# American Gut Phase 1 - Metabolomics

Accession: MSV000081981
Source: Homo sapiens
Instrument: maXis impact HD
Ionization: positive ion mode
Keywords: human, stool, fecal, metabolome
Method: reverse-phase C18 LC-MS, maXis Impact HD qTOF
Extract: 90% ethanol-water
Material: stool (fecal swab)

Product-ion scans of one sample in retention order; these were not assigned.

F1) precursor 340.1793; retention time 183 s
90.0662 2
131.0896 4
164.0726 3
179.0248 3
190.0409 4
196.0939 3
217.9443 5
221.1672 3
230.1502 3
240.0541 3
270.2644 4
275.0827 3
289.1756 2
289.7956 3
291.0800 3
315.8609 3
317.1538 3
321.1241 3
333.6973 4
337.0739 3
338.1746 3
340.1754 100

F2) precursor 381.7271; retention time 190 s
89.0596 83
107.0712 9
124.0800 9
133.0854 100
144.0740 21
166.0896 36
177.1091 14
178.1169 11
188.1028 49
191.0965 9
207.0558 12
210.1198 10
222.1430 10
232.1238 17
254.1432 13
329.1792 11
351.1992 10
360.1917 13
362.1959 16
362.7175 12
373.2104 31
379.2249 11

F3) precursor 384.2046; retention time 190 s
89.0614 11
99.0763 3
133.0874 8
144.0787 10
166.0892 6
177.1077 4
180.0756 3
188.0778 4
188.1032 4
189.0894 3
202.0687 3
210.1192 3
254.1809 5
263.0612 5
292.0287 4
351.1278 3
361.0282 3
366.2245 3
373.2194 3
381.7019 4
382.1961 9
384.2053 100

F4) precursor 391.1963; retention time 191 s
80.0530 8
103.0358 10
119.0836 10
133.0827 34
133.9609 6
144.0730 6
156.9761 7
174.0694 7
177.1123 11
199.1288 9
203.0782 8
208.0793 6
210.1170 7
237.0383 6
265.0188 7
319.1575 7
329.0708 7
331.1655 9
350.7108 10
380.2059 14
389.1871 6
391.1961 100

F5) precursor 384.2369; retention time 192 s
80.0547 22
87.0430 5
89.0597 99
90.0637 8
102.0687 13
103.0410 3
107.0689 5
110.0149 3
124.0806 26
133.0869 100
134.0909 10
146.0909 12
155.0984 27
164.1015 13
166.0882 5
175.0998 6
177.1126 56
178.1110 5
199.1239 17
221.1388 17
239.1534 5
378.8853 4

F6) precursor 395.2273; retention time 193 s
87.0422 10
89.0599 92
103.0375 8
107.0687 8
133.0857 100
144.0787 22
146.0937 7
155.0996 16
166.0919 58
173.0792 8
177.1133 37
181.0642 12
188.1012 22
197.1485 7
199.1233 11
210.1169 7
213.1116 7
221.1423 17
232.1329 11
353.2147 8
373.2138 8
395.2267 9

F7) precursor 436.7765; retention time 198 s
80.0538 8
89.0595 100
102.0661 7
105.8835 5
124.0801 13
133.0849 75
134.0912 12
144.0780 9
155.1011 19
166.0891 39
168.1094 10
177.1108 56
188.1029 29
199.1287 30
208.1269 5
210.1129 8
221.1365 23
243.1478 9
283.1980 7
309.1854 5
327.2030 6
435.2195 51

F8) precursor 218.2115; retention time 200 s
84.9583 5
93.0676 3
138.0459 6
147.0810 6
148.9371 6
184.9544 4
190.9663 4
194.9434 4
196.9300 3
200.2031 14
201.1364 4
218.2129 100

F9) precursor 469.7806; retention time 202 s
89.0599 87
90.0657 19
133.0848 84
155.0996 38
166.0906 53
175.0942 25
177.1089 76
188.1078 45
210.1158 60
232.1286 62
240.1207 28
251.0843 19
254.1449 25
261.1304 20
262.1253 34
276.1594 22
417.2390 28
450.2813 25
458.7849 42
459.8123 19
461.2670 100
462.2708 23

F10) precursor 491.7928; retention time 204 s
89.0590 90
133.0855 100
134.0879 11
144.0780 44
166.0905 14
177.1100 47
178.1158 10
188.1037 30
210.1143 25
221.1404 17
232.1323 29
233.0621 9
251.0810 13
252.1717 11
254.1448 24
259.1188 8
276.1572 36
472.7942 9
473.2877 9
480.8080 10
483.2861 70
483.7837 25

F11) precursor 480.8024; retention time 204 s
87.0422 8
89.0592 81
90.0619 6
102.0691 9
124.0792 8
133.0854 100
134.0934 14
144.0776 26
155.0979 13
166.0956 11
175.0946 7
177.1130 49
188.1042 22
208.1296 8
221.1383 30
232.1283 12
243.1592 9
428.2649 6
466.2261 5
472.7987 6
479.2489 46
480.8070 6

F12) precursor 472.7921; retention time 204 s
80.0538 6
87.0427 6
89.0592 79
90.0650 5
102.0661 11
103.0372 5
117.0920 6
124.0809 16
133.0855 100
134.0884 5
146.0921 4
155.0990 34
164.1045 9
177.1135 49
178.1130 6
199.1253 17
221.1339 14
222.1424 6
243.1546 7
265.1613 10
266.1003 3
465.6942 4

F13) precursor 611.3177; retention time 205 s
242.1121 4
259.1463 7
271.1466 6
288.1680 5
330.1806 7
353.1934 6
359.2018 4
369.2072 3
382.1892 4
383.1926 3
399.2067 8
409.1848 3
427.1996 7
428.1966 4
470.2416 11
471.2566 4
498.2457 8
540.2819 4
542.2923 4
550.2628 3
583.3237 7
611.3199 100

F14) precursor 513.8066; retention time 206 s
89.0594 88
133.0858 100
144.0763 25
166.0926 27
177.1125 67
188.1048 39
199.1254 17
207.0605 11
210.1149 33
221.1384 11
232.1344 18
254.1421 15
265.1691 13
276.1556 16
298.1698 11
494.2941 15
494.8044 12
502.8164 19
505.2900 60
505.7923 36
506.8218 9
511.3289 14

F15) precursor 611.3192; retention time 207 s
242.1201 19
254.1124 5
259.1426 22
288.1801 7
299.1422 5
326.1934 7
330.1797 11
336.1630 8
353.1973 13
363.1860 5
381.1921 14
382.1888 7
399.2067 6
427.1981 22
470.2405 7
480.2434 6
482.2671 6
498.2387 16
540.2862 6
583.3304 12
584.3214 9
611.3183 100

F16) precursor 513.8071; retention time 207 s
87.0452 12
89.0601 100
133.0855 74
144.0763 34
166.0915 17
175.0974 21
177.1110 36
188.1054 46
210.1156 25
217.1050 11
232.1310 30
254.1391 16
276.1559 19
298.1696 14
494.8124 10
502.8198 21
503.3169 10
505.2952 73
505.7957 34
506.2982 18
511.2058 13
511.8235 10

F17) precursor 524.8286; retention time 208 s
80.0555 11
89.0599 84
90.0622 14
124.0791 9
133.0851 100
144.0769 49
166.0902 44
175.1051 10
177.1120 49
188.1026 34
199.1271 24
210.1156 20
221.1386 21
232.1360 19
243.1511 23
254.1448 8
309.1880 7
371.2319 6
459.2948 7
516.3125 15
516.8101 8
523.2748 71

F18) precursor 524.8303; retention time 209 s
89.0596 81
111.0717 13
124.0809 15
133.0868 100
144.0776 15
166.0905 22
168.1069 8
177.1129 73
188.0992 19
199.0820 10
199.1256 36
210.1143 10
221.1388 78
232.1351 16
243.1461 10
254.1429 10
276.1530 11
283.1781 9
349.6682 9
397.2462 8
523.2745 76
524.8310 11

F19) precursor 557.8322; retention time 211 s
80.0551 11
89.0593 65
133.0855 100
166.0905 32
177.1128 39
188.1026 26
199.1228 9
210.1233 14
221.1380 10
232.1307 30
251.0840 9
254.1442 13
276.1534 10
283.1771 11
351.2083 11
386.2233 11
435.2191 10
546.8350 10
549.3203 60
549.8220 19
550.3192 22
557.8303 54

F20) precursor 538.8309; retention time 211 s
80.0555 9
87.0423 21
89.0593 93
102.0668 12
124.0819 7
133.0856 100
134.0862 7
142.0916 9
146.0945 12
155.1001 28
164.1043 6
175.0976 12
177.1121 60
199.1278 52
208.1313 8
221.1391 34
239.1444 8
243.1536 21
265.1636 10
266.1678 5
283.1774 10
527.3051 5

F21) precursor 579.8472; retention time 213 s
89.0594 71
133.0852 80
134.0884 12
146.0936 10
166.0907 22
177.1123 49
188.1039 23
193.0453 12
210.1165 14
221.1418 20
232.1285 33
254.1429 11
276.1578 31
320.1878 11
560.8378 10
568.8478 33
569.3594 15
571.3326 46
571.8311 44
572.3306 23
577.3702 14
579.8441 100

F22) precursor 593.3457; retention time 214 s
80.0529 13
87.0453 10
89.0596 100
117.0896 8
133.0856 96
144.0790 16
166.0896 31
175.0928 8
177.1112 55
178.1160 10
188.1018 31
210.1131 35
221.1383 14
232.1303 19
243.1473 11
254.1447 10
276.1592 7
353.2257 8
397.2426 7
589.8152 17
590.3123 13
593.3380 12

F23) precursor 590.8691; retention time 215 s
87.0426 13
89.0593 63
117.0905 6
133.0855 100
134.0894 7
144.0765 19
147.1176 8
177.1121 51
188.1026 15
199.1249 8
210.1186 20
221.1391 34
232.1310 23
243.1609 6
254.1455 9
265.1686 13
295.6891 7
298.1734 7
582.8660 6
587.8248 7
589.3125 59
590.8691 16

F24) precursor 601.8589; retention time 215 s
89.0593 66
90.0626 12
131.0701 9
133.0869 73
166.0909 15
177.1134 29
188.1038 15
210.1163 9
221.1407 22
232.1292 42
243.1486 10
251.0887 11
254.1429 19
265.1661 16
276.1572 18
590.8630 25
593.3484 84
593.8474 46
594.3522 16
599.3839 19
599.8773 34
601.8604 100

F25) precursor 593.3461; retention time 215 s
80.0547 16
89.0596 94
102.0682 12
124.0789 13
133.0856 100
144.0752 23
166.0902 15
177.1119 45
178.1136 19
188.1055 19
210.1165 20
221.1401 19
232.1315 35
243.1521 12
254.1417 15
265.1605 11
276.1596 13
298.1653 11
317.7065 12
589.8095 18
590.3253 16
591.3649 10

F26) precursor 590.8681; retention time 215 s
89.0589 82
90.0661 10
103.0368 12
124.0842 12
131.0686 11
133.0847 100
134.0903 9
144.0754 12
155.1003 18
166.0914 26
177.1148 53
188.1020 14
199.0950 12
210.1175 27
221.1397 39
276.1554 9
298.1697 8
463.2527 8
546.8471 8
587.8356 11
589.3105 60
590.8701 20

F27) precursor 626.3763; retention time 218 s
89.0593 36
133.0867 34
134.0901 7
155.0981 11
177.1124 39
188.1031 5
199.1255 9
221.1410 27
232.1291 8
243.1497 7
265.1700 6
287.9413 5
479.0036 6
541.0112 6
615.3614 9
622.0280 6
623.0331 100
623.3418 6
623.8733 21
624.0348 28
624.3757 15
624.8752 13

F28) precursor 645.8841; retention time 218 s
89.0586 53
131.0691 8
133.0856 57
165.0994 7
177.0878 7
177.1125 33
218.0988 11
221.1407 13
243.1521 8
254.1429 8
276.1562 8
283.1842 9
298.1717 12
423.2769 8
634.9016 15
635.3928 7
637.3771 45
637.8761 30
643.4154 26
643.9098 21
644.3232 11
645.8857 100

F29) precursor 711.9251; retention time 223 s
89.0587 12
117.0932 17
133.0858 38
144.0792 14
166.0915 8
177.1051 13
188.1011 12
221.1381 16
244.1530 9
347.1169 11
584.8082 9
591.3893 9
700.9365 23
701.4235 12
701.9523 11
703.4078 12
703.8816 10
704.4142 10
709.0860 9
709.4532 38
709.9449 33
711.9321 100

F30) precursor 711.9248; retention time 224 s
83.0504 18
89.0591 76
117.0530 19
124.0825 25
133.0850 97
166.0907 32
177.1102 44
188.1056 50
193.0527 22
221.1395 100
232.1302 31
309.1928 30
318.0732 19
389.1496 23
393.2173 27
410.7629 22
700.9290 31
703.4235 23
703.9386 18
709.4404 42
709.9415 28
710.4178 20

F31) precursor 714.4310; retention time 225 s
89.0598 25
111.0739 19
130.0616 9
133.0846 100
134.0892 17
155.1010 27
175.0921 16
177.1134 50
178.1156 14
188.0959 9
219.1346 12
221.1418 18
243.1527 35
253.1091 11
265.1603 19
266.1681 10
274.1729 10
276.1585 10
498.9939 15
683.9348 13
711.9257 28
712.4240 55

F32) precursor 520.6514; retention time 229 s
80.0540 12
87.0454 9
89.0595 60
102.0679 19
107.0683 4
117.0892 7
124.0809 20
131.0697 5
133.0856 100
134.0931 5
146.0941 17
155.0995 37
164.1033 6
166.0892 5
168.1071 8
177.1127 48
188.1054 6
190.1233 6
199.1262 19
219.1248 6
221.1382 12
243.1540 10

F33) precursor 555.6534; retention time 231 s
89.0606 44
133.0863 100
144.0748 23
155.0981 15
166.0904 21
177.1109 44
179.1203 13
188.1026 43
210.1145 38
212.1306 15
221.1427 14
233.1315 17
235.1376 14
254.1396 20
258.1602 13
265.1465 19
276.1597 18
298.1696 16
331.1717 13
549.9946 21
550.3173 21
553.6754 14

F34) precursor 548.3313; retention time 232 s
80.0546 15
89.0591 83
102.0688 18
103.0398 7
124.0796 19
133.0858 100
146.0945 11
155.0987 61
164.1023 9
168.1078 9
175.0970 9
177.1126 75
199.1259 9
210.1187 11
211.1048 6
221.1367 29
222.1414 6
243.1544 25
254.1481 6
265.1612 9
545.3428 8
546.6484 7

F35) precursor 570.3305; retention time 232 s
89.0594 85
124.0825 14
133.0843 100
134.0883 14
146.0924 13
166.0907 15
177.1134 79
188.1031 23
199.1253 18
210.1233 23
221.1406 19
232.1321 12
243.1491 17
254.1412 18
271.1824 15
276.1549 18
317.1447 15
342.1994 13
520.1376 14
563.0117 12
567.6277 22
568.3273 13

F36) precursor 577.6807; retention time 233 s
89.0592 33
117.0874 15
124.0811 19
133.0849 100
136.0909 9
144.0778 40
155.0985 10
166.0911 15
177.1110 37
188.1053 37
210.1182 19
221.1340 25
235.7932 11
243.1521 27
256.1703 11
265.1642 12
283.1764 9
298.1724 20
327.2209 9
507.2895 9
556.2531 9
573.0121 13

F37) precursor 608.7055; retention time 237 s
80.0554 15
89.0581 39
133.0851 100
146.0931 17
155.1004 27
164.1079 12
165.1127 10
168.1092 16
177.1113 44
180.1019 12
199.1275 40
208.1349 10
212.1325 22
221.1387 41
233.7904 11
243.1545 38
254.1434 13
265.1638 26
276.1650 15
305.1576 14
374.4289 12
605.2876 11

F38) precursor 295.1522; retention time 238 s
93.0691 5
117.0709 9
119.0854 9
134.0940 7
173.1074 6
183.0863 13
192.8455 7
200.9861 8
219.1365 5
222.1898 5
234.1064 11
245.0007 6
250.1829 9
259.9358 14
268.9491 10
285.9705 11
292.0596 8
293.2123 6
295.1514 100

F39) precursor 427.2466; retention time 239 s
97.1020 14
102.0685 8
120.0767 9
145.0539 9
158.9184 8
174.8781 7
209.1178 10
230.0930 10
277.9539 8
282.9753 9
311.1075 8
329.1211 9
331.1356 9
344.9656 8
354.2536 10
366.1938 10
373.2279 9
387.2588 9
389.2629 7
413.2193 9
425.2406 12
427.2410 100

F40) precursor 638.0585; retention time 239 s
80.0556 14
87.0429 20
89.0586 54
111.0754 13
122.0650 13
133.0847 100
150.1087 11
155.0987 24
177.1128 68
190.1203 25
199.1225 23
221.1410 22
243.1559 18
265.1666 14
280.1546 13
342.2033 12
371.2226 10
397.2364 12
452.2463 12
463.1095 11
636.0031 11
636.2896 12

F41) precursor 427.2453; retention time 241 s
116.0706 3
134.9680 4
139.0576 4
149.9896 3
161.1294 3
211.0543 3
213.0716 3
217.1581 3
269.1197 4
269.2062 3
273.2283 4
290.1479 4
301.1566 3
331.7207 4
365.1105 4
371.2459 4
379.1752 3
389.2421 3
408.1631 3
424.7643 5
425.2405 11
427.2454 100

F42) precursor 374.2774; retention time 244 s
101.0605 4
119.0836 7
145.1043 6
147.1158 3
159.1156 5
187.1315 3
197.1369 3
207.1400 3
213.1643 20
215.1794 3
231.1785 4
241.1961 4
245.1531 6
246.1568 5
247.1617 4
259.1710 3
313.2182 5
355.2622 100
356.2661 24
357.2636 4
372.2678 3
374.2751 8

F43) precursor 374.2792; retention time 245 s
133.1026 5
143.0913 5
146.1021 5
147.1179 7
151.1142 4
159.1144 11
185.1337 9
199.1459 6
200.1485 5
212.7888 4
213.1577 7
227.1855 8
233.0826 4
247.1724 5
261.1857 9
302.2269 4
319.2057 4
355.2635 100
356.2643 23
357.2792 6
372.1949 4
374.2741 9

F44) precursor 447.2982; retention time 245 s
89.0557 5
128.0698 11
161.1306 8
218.0316 4
219.1162 4
220.0952 4
230.0862 5
276.0857 4
279.0850 4
311.2410 4
335.2229 4
345.2126 5
348.1657 5
418.2682 4
427.2582 4
428.3161 47
429.3169 11
430.3357 8
431.3074 5
433.3060 5
445.2738 6
447.2920 100

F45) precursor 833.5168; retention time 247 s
427.2455 100
428.2491 32
429.2579 7
445.2576 6
446.2557 3
831.5040 11
833.5173 5

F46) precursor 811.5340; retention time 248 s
145.0986 4
243.1433 9
291.1841 4
305.2271 17
323.2362 14
324.2394 6
333.2210 11
351.2293 30
352.2340 16
353.2486 9
369.2401 38
370.2635 6
371.2532 13
387.2066 4
387.2514 57
388.2558 14
389.2706 9
405.2645 100
406.1757 4
406.2686 30
407.2772 17
408.2828 6

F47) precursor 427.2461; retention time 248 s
84.0799 3
123.1182 1
124.0785 2
138.0893 2
157.0122 2
186.0869 1
189.0901 2
197.1338 2
227.1823 2
230.1532 2
231.1412 2
234.1517 2
235.1325 2
281.0096 2
331.2120 1
336.2330 2
353.2575 3
413.4957 3
425.1786 3
425.2122 3
425.2442 4
427.2438 100

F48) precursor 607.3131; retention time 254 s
99.9885 10
147.1176 15
148.0767 26
166.0871 100
168.1042 8
207.0516 10
221.1380 10
231.0982 11
247.1273 9
273.1613 12
291.1729 85
335.1520 9
350.0665 12
357.1415 23
437.2313 11
462.1995 10
482.2278 19
573.0737 10
576.2865 13
604.3016 11
604.7222 10
607.3192 72

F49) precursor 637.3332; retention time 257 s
120.0803 5
133.0830 6
183.1491 8
210.1160 4
213.1443 4
215.1521 4
242.1151 4
242.1700 3
259.1419 11
260.1492 4
299.1521 4
353.1989 4
381.1946 6
382.1808 5
399.1972 15
427.1981 23
428.2045 7
481.2896 3
524.2416 4
524.2734 3
540.2831 4
637.3329 100

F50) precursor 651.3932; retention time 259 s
117.0898 11
124.0780 6
133.0868 40
166.0924 13
188.0973 7
195.1115 7
199.1376 11
230.1550 9
245.7790 7
254.1367 8
353.2232 9
389.2143 9
399.1973 9
516.9664 7
533.2363 7
573.0063 9
596.3605 7
630.3990 8
637.3345 16
638.3506 10
647.9798 7
651.3947 100

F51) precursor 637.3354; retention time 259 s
124.0843 18
133.0881 28
146.0939 25
147.1206 13
161.1360 15
164.1007 16
174.0738 17
177.1160 22
189.1671 17
199.1278 21
213.1349 18
229.1337 13
259.1415 43
410.1697 13
427.2031 37
437.3359 30
455.3524 47
456.3476 19
473.3597 37
540.7665 15
635.3513 18
637.3351 100

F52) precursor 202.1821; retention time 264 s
89.0571 4
102.9725 2
128.9507 2
139.0768 3
144.8797 4
156.9904 2
174.1857 31
184.0977 4
184.1676 21
202.1813 100

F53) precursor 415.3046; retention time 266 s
107.0926 24
137.1445 21
138.0941 35
143.0937 22
161.1339 51
175.1497 41
194.1427 26
202.1669 21
215.1833 29
223.1329 44
224.1306 45
225.1727 32
236.1016 28
245.0931 21
265.1958 34
319.2153 30
321.2608 24
339.2763 61
369.2227 24
406.1803 26
413.2415 26
415.3065 100

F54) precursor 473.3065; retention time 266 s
103.0344 12
125.0708 12
158.9654 12
183.1020 12
183.1254 11
219.0842 12
219.1740 11
227.1190 13
232.1306 14
289.1781 17
334.2715 11
339.2702 38
357.6820 11
369.2872 15
378.2933 12
414.2919 14
419.4917 13
433.0782 11
449.2729 17
453.3639 12
470.7671 11
473.3047 100

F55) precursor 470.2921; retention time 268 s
101.0543 71
108.0893 60
127.1132 67
152.0225 71
175.0737 80
179.1054 69
187.1352 60
196.1073 60
233.1209 89
245.1549 60
254.1484 71
261.0882 76
339.2231 73
347.2405 76
350.8150 62
373.2749 67
393.2023 67
415.2899 76
449.2896 93
452.2811 80
468.2623 71
470.2943 100

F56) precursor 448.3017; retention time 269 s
107.0834 4
135.1193 7
147.1152 7
155.0840 5
161.1297 8
163.1488 5
185.1340 5
187.1472 5
198.1124 6
203.1515 6
211.1454 7
215.1794 5
227.1803 6
229.1585 9
231.1833 4
242.2147 4
281.1965 5
340.2713 5
414.3022 100
415.3000 7
430.3026 13
432.3152 14

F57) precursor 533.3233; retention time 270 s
124.0814 6
149.0875 9
163.1503 9
183.1433 8
203.0345 6
242.2865 6
255.2129 6
258.9870 8
262.1464 8
365.0711 7
385.1222 8
420.0811 8
428.2117 6
445.6899 6
474.2975 6
475.2318 6
477.3159 7
490.2299 7
513.3436 9
524.8133 8
530.2516 7
533.3312 100

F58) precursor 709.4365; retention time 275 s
89.0576 9
93.0828 6
103.0334 6
133.0888 14
155.0970 8
166.0920 6
177.1129 12
177.1346 7
221.1180 11
225.1093 6
243.1525 7
269.0985 7
308.1797 8
310.1823 7
358.1942 10
420.3925 11
514.3144 7
530.3521 7
583.2844 8
594.1439 6
707.4336 7
709.4304 100

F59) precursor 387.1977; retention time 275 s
93.0574 7
107.0832 13
119.0522 10
131.0810 7
144.0513 12
149.0144 7
156.0894 9
161.0917 8
164.1464 9
181.1103 7
187.1093 9
225.1288 7
260.1639 6
268.2574 9
330.9076 7
342.2000 7
351.2790 7
352.2100 8
367.2394 12
370.3083 7
385.2250 8
387.1998 100

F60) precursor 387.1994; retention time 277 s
109.1018 3
129.0700 4
147.1167 5
197.1357 6
227.1437 6
229.1651 4
252.1858 4
259.1702 8
265.1935 5
283.1594 4
283.2112 4
335.2455 8
341.1904 8
352.2924 4
353.2117 4
353.2484 38
367.2290 5
368.2372 4
371.2581 100
372.2555 11
385.1528 5
387.2009 84

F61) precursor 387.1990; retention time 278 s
171.1167 3
211.1523 5
237.1478 4
239.1751 3
241.1572 4
245.1625 3
253.1945 5
261.1838 3
265.1993 4
269.1453 3
270.1989 6
283.1457 3
315.8057 3
335.2338 4
341.1950 5
342.0275 3
342.1981 4
353.2520 23
354.2536 3
371.2577 70
372.2633 7
387.1987 100

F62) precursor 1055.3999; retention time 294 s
120.0796 66
175.0851 30
189.0990 30
205.1636 29
247.0916 73
248.0956 38
262.1157 43
275.0847 53
300.1339 68
332.1113 34
389.1240 39
458.1532 28
656.2169 34
708.2509 30
782.2770 33
820.2932 27
848.2851 43
865.3083 31
866.3262 33
1046.9016 60
1047.3975 59
1055.4089 100

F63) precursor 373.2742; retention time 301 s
109.1014 7
131.0850 6
133.1006 6
147.1159 14
157.1012 11
159.1161 14
161.1334 21
207.1330 10
227.1818 7
229.1651 7
241.1940 6
247.1651 6
259.1697 7
261.1840 9
290.7138 6
337.2558 30
339.2693 7
355.2633 100
356.2691 11
357.2793 41
358.2807 10
373.2766 94
